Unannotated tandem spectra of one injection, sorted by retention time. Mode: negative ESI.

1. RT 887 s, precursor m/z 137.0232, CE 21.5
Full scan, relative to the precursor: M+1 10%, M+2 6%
54.013 9
92.005 8
93.033 100
137.023 79

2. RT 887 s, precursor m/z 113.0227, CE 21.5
68.994 100

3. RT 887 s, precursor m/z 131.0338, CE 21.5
85.064 25
87.044 52
99.924 24
113.925 100
125.949 8
131.034 20

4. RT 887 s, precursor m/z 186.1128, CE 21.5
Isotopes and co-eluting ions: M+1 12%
61.962 4
71.057 15
71.060 8
125.096 56
142.094 4
142.897 5
155.846 4
158.892 10
171.006 3
174.787 4
186.113 100

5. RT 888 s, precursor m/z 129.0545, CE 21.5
69.926 100
84.983 55
85.028 28
99.924 33
101.023 10
129.055 15

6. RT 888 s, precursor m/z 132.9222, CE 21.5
100.932 6
115.919 100
116.919 5
132.922 19

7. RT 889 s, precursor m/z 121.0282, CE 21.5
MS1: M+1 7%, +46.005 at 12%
58.693 3
70.289 5
70.294 22
121.028 100

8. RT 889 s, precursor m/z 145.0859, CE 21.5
83.049 4
99.924 4
100.932 42
101.059 6
101.932 5
115.919 100
116.919 10
116.927 4
145.086 5

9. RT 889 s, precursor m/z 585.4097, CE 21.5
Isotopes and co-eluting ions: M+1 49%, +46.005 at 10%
63.017 3
65.043 3
65.047 5
162.026 4
163.033 34
241.305 3
245.075 24
277.067 3
318.282 3
386.964 3
474.341 3
557.414 7
585.411 100

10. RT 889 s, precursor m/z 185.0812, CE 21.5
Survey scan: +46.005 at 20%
71.056 42
71.060 26
84.025 11
123.080 22
125.095 13
140.899 52
141.091 100
156.894 86
175.141 12
185.081 78

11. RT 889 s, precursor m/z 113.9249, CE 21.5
68.994 63
69.998 58
97.930 10
113.925 100

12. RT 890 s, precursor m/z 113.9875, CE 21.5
59.049 5
68.994 100
69.998 92
97.930 21
113.988 17

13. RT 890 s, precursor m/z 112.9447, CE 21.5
68.994 100

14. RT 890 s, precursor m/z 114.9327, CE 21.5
68.994 20
97.930 11
99.924 76
114.933 100

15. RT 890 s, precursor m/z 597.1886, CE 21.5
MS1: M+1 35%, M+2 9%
53.040 3
68.994 4
69.994 3
100.932 19
105.112 4
112.985 17
115.919 42
158.974 100
165.077 4
220.178 4
245.289 4
423.252 5
593.859 4

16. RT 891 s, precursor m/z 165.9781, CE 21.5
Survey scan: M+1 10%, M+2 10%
57.009 1
77.072 1
117.004 1
134.006 2
165.978 100

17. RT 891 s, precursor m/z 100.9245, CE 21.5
99.893 1
99.924 30
100.925 29
100.932 100
100.967 1

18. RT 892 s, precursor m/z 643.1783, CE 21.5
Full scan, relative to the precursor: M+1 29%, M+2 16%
71.052 5
71.055 7
71.060 20
71.063 10
100.932 15
115.919 52
158.975 100

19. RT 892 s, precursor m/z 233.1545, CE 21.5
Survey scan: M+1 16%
83.048 1
188.941 2
199.154 1
219.033 2
229.937 1
233.154 100

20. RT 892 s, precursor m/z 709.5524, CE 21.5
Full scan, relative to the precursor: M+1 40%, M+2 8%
241.217 41
288.293 100
438.263 6
709.552 46

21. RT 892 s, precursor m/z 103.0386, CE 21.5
57.033 100
59.049 20
99.925 18
100.924 25
103.038 24

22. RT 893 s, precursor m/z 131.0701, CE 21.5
85.064 11
87.044 34
98.938 11
99.924 29
113.925 100
122.034 5
131.070 30

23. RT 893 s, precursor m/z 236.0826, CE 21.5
65.908 8
91.930 25
95.895 7
103.919 27
122.846 8
125.998 8
174.008 24
176.024 75
178.040 100
192.115 9
208.216 8
219.257 14
236.083 22

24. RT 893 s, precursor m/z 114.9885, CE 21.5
68.994 23
70.102 6
97.930 11
99.924 100

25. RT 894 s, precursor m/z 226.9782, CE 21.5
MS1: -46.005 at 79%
68.994 6
112.984 100
147.869 6
183.139 7

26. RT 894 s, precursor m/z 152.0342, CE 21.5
91.930 22
105.051 4
120.896 5
152.034 100

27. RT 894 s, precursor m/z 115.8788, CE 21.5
71.057 6
99.924 100

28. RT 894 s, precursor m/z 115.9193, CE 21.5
71.077 1
99.924 11
115.919 100

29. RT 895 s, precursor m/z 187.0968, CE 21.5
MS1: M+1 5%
99.924 4
111.039 2
115.920 3
125.096 52
142.897 14
143.898 10
145.067 2
158.892 18
159.893 18
169.087 3
187.097 100

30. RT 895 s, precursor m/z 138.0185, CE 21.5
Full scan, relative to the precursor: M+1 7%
94.028 3
94.036 3
108.020 8
138.018 100

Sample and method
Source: Solanum lycopersicum
MS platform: Thermo Q Exactive Plus Orbitrap
Extract: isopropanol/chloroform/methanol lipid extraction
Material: roots
Method: C30 reversed phase, negative mode
Strain: Moneymaker
Treatment: control (no waterlogging)
Sample: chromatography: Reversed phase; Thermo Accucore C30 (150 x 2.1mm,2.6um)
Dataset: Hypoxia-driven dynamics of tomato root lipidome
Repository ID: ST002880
